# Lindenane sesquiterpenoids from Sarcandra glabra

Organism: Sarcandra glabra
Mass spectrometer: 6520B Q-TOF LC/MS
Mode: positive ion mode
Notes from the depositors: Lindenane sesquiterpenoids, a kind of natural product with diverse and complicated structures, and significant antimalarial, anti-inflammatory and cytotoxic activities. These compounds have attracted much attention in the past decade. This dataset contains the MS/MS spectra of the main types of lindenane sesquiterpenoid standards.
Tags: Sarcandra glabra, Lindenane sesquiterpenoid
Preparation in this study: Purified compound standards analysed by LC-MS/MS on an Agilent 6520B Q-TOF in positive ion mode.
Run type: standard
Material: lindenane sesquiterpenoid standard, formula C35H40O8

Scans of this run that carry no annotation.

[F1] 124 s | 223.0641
M/Z: 78.0490,79.0539,107.0495,117.0277,134.0326,135.0446,152.0461,162.0299,163.0355,178.0223,179.0308,180.0376,190.0250,190.1429,191.0276,207.0263,208.0368,209.0416
Abund: 8,9,39,6,9,14,5,78,44,6,14,12,100,5,12,34,62,8

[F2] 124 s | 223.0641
M/Z: 78.0468,79.0506,89.0377,105.0341,106.0417,107.0508,133.0267,134.0365,135.0430,162.0309,163.0357,165.0227,178.0260,179.0314,180.0395,190.0237,207.0265,208.0366
Abund: 44,8,7,13,26,46,20,32,9,100,14,7,18,29,9,39,28,7

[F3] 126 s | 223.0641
M/Z: 78.0446,91.0510,107.0502,117.0315,134.0360,135.0422,162.0299,163.0382,164.0454,178.0263,179.0330,190.0244,191.0299,193.0117,195.0653,207.0270,208.0345,209.0355
Abund: 8,6,51,8,8,22,75,43,7,8,34,100,18,5,6,30,63,8

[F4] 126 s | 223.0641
M/Z: 77.0371,78.0458,79.0537,92.0262,105.0343,106.0411,107.0481,133.0270,134.0348,135.0416,161.0209,162.0311,163.0340,178.0219,179.0316,190.0238,207.0279,208.0339
Abund: 12,47,9,9,11,20,47,26,40,12,13,100,18,12,36,27,32,11

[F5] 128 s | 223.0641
M/Z: 79.0529,106.0416,107.0495,117.0337,134.0332,135.0435,162.0297,163.0387,167.0655,178.0269,179.0355,180.0420,190.0258,191.0301,207.0268,208.0351,208.1027,209.0356
Abund: 7,8,56,8,15,32,91,30,8,7,20,7,100,21,41,61,7,7

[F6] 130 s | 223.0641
M/Z: 77.0394,78.0446,107.0510,108.0522,134.0344,135.0440,162.0295,163.0379,167.0734,179.0330,180.0374,190.0254,190.1165,191.0316,195.0656,207.0280,208.0361,209.0379
Abund: 7,7,29,11,17,20,72,37,6,24,12,100,6,13,8,28,60,6

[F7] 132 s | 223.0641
M/Z: 78.0470,107.0482,107.0873,108.0555,134.0339,135.0439,136.0521,162.0292,163.0377,164.0458,179.0288,180.0418,190.0267,191.0305,195.0644,207.0257,208.0353,208.1094
Abund: 7,36,8,7,18,19,6,85,45,6,19,6,100,15,9,25,64,7

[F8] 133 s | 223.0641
M/Z: 77.0394,78.0460,79.0517,105.0368,106.0399,107.0480,117.0338,123.0459,133.0278,134.0330,135.0408,162.0286,163.0345,178.0349,179.0323,180.0393,190.0230,207.0249
Abund: 12,45,8,14,21,31,8,9,13,37,16,100,18,11,21,12,34,32

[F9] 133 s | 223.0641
M/Z: 66.0465,76.0323,77.0386,78.0477,79.0507,88.0304,89.0380,94.0376,105.0347,106.0393,107.0492,123.0435,133.0289,134.0349,137.0228,161.0209,162.0288,207.0235
Abund: 20,14,57,100,26,12,31,11,51,37,20,18,44,45,19,15,43,14

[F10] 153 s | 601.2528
M/Z: 64.0845,111.0855,276.1301,297.1096,297.2288,297.3013,297.7386,298.1128,298.1988,299.1057,324.8642,325.9715,327.1189,327.2862,327.3631,328.1199,426.9770,468.9789
Abund: 2,2,2,100,5,2,2,18,3,3,1,2,90,4,2,11,2,1

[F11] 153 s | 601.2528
M/Z: 297.1081,297.3121,297.3499,298.1110,299.1126,327.1180,327.3226,327.3857,328.1214,329.1287
Abund: 100,2,1,14,1,47,2,1,11,1

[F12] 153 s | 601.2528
M/Z: 210.0653,297.1098,297.2597,297.3310,298.1107,298.2211,299.1157,327.1200,327.3150,328.1253,329.1264
Abund: 1,100,3,2,16,2,3,43,2,7,2

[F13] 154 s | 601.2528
M/Z: 57.0686,97.0729,128.9546,129.0694,231.1792,297.1073,297.2177,297.2619,297.8202,298.1122,299.1106,299.8542,327.1180,327.2182,328.1236,336.0275,394.9001,424.1476
Abund: 2,2,2,3,2,100,6,5,3,16,2,2,30,3,12,2,2,2

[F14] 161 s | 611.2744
M/Z: 337.1833,338.2020,345.1206,347.1781,350.1623,360.1517,365.1875,366.1920,378.1644,379.1638,393.1819,394.1855,511.2509,512.2540,533.2282,534.2305,551.2420,552.2453
Abund: 6,6,6,9,10,7,19,7,17,7,47,11,17,10,100,44,56,19

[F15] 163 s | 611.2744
M/Z: 347.1764,350.1660,360.1516,363.1415,365.1879,375.1721,378.1608,393.1837,394.1912,511.2476,512.2486,533.2303,534.2323,535.2375,551.2407,552.2422,553.2495,593.2506
Abund: 8,9,8,6,23,9,23,47,14,23,9,100,39,8,63,21,6,6

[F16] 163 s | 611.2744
M/Z: 83.0493,332.1523,335.1413,345.1259,347.1758,349.1592,350.1640,351.1712,360.1478,363.1387,365.1868,378.1588,379.1649,393.1854,394.1857,533.2282,534.2310,551.2421
Abund: 29,19,19,27,26,26,40,19,35,32,46,69,19,68,25,100,38,52

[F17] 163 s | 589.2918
M/Z: 347.1755,360.1508,365.1895,375.1750,393.1840,394.1900,411.1955,412.1984,465.2332,483.2527,484.2477,493.2350,494.2324,511.2472,512.2480,529.2543,530.2635,571.2659
Abund: 7,7,15,15,56,16,78,30,13,21,11,27,7,53,16,100,36,24

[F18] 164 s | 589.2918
M/Z: 83.0485,332.1545,347.1808,350.1618,360.1548,365.1887,366.1924,375.1733,378.1601,393.1850,394.1875,411.1942,412.2020,483.2515,493.2353,511.2458,529.2577,530.2607
Abund: 15,8,14,10,13,26,9,20,20,100,25,51,12,8,17,22,18,7

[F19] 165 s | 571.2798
M/Z: 83.0482,347.1753,360.1491,361.1501,375.1736,376.1754,393.1854,411.1944,465.2415,475.2260,476.2311,493.2361,494.2393,511.2462,512.2495,553.2575,554.2610,555.2665
Abund: 6,5,31,7,100,27,17,8,7,17,6,41,16,17,8,87,28,6

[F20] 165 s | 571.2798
M/Z: 55.0545,83.0492,317.1308,332.1542,335.1445,345.1268,346.1299,347.1738,350.1673,359.1437,360.1496,361.1539,362.1582,365.1852,375.1736,376.1761,378.1619,393.1842
Abund: 16,40,5,12,5,36,12,12,4,6,100,30,5,8,39,11,11,9

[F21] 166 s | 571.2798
M/Z: 55.0547,83.0492,317.1310,331.1349,332.1526,335.1451,345.1267,346.1296,347.1575,348.1582,350.1643,359.1413,360.1491,361.1549,363.1447,365.1820,375.1722,378.1606
Abund: 39,59,15,6,19,8,100,30,10,7,8,16,92,26,8,7,13,7

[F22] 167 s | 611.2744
M/Z: 337.1878,347.1746,350.1648,360.1453,363.1354,365.1882,375.1725,378.1620,379.1619,393.1833,394.1857,511.2458,533.2293,534.2317,535.2329,551.2365,552.2413,553.2421
Abund: 5,6,9,5,7,18,5,19,6,46,12,17,100,33,6,55,22,4

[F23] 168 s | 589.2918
M/Z: 360.1477,365.1900,375.1716,393.1838,394.1866,411.1930,412.1945,465.2387,483.2502,484.2580,493.2352,494.2402,511.2457,512.2515,529.2568,530.2623,571.2686,572.2708
Abund: 7,16,12,59,17,68,21,14,21,8,29,9,47,15,100,32,16,7

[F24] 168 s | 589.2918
M/Z: 83.0492,347.1768,350.1667,360.1501,365.1871,366.1885,375.1735,378.1598,393.1840,394.1867,411.1954,412.1963,465.2412,483.2538,493.2361,511.2454,512.2537,529.2544
Abund: 15,12,8,14,25,8,17,19,100,32,42,16,8,9,13,19,8,17

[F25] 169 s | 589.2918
M/Z: 55.0552,83.0490,332.1539,333.1579,335.1473,345.1277,347.1769,350.1645,360.1492,361.1563,363.1429,365.1880,375.1721,378.1606,379.1667,393.1831,394.1874,411.1935
Abund: 17,52,25,14,12,20,22,21,35,15,11,31,19,35,14,100,29,15

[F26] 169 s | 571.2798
M/Z: 83.0490,360.1496,361.1523,375.1729,376.1770,393.1837,394.1892,411.1940,465.2390,475.2257,476.2308,493.2357,494.2393,511.2485,512.2485,553.2563,554.2587,555.2668
Abund: 11,32,8,100,34,20,6,9,9,20,7,44,11,25,9,88,38,7

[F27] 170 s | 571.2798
M/Z: 83.0490,345.1266,347.1740,360.1493,361.1529,365.1873,375.1738,376.1764,378.1588,393.1831,394.1841,411.1960,465.2408,475.2250,493.2362,494.2424,511.2464,553.2582
Abund: 25,8,10,77,22,5,100,28,6,19,5,7,7,13,17,6,9,7

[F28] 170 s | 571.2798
M/Z: 55.0550,83.0495,297.1167,332.1529,333.1496,345.1264,346.1321,347.1690,359.1428,360.1493,361.1532,362.1555,365.1879,375.1723,376.1736,378.1635,393.1825,394.1847
Abund: 12,40,6,10,4,36,10,12,6,100,27,5,8,37,13,8,13,4

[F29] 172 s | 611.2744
M/Z: 337.1904,347.1779,350.1653,360.1493,365.1908,375.1748,378.1606,379.1632,393.1838,394.1908,511.2456,512.2476,533.2289,534.2315,535.2387,551.2393,552.2430,553.2471
Abund: 5,6,10,6,16,5,21,6,42,11,17,9,100,33,6,58,21,5

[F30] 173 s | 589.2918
M/Z: 337.1537,365.1883,375.1694,378.1620,393.1842,394.1876,411.1928,412.1988,453.2225,465.2415,483.2556,493.2372,494.2332,511.2454,512.2488,529.2569,530.2599,571.2653
Abund: 6,17,15,9,72,18,63,20,6,16,23,28,10,55,19,100,32,19
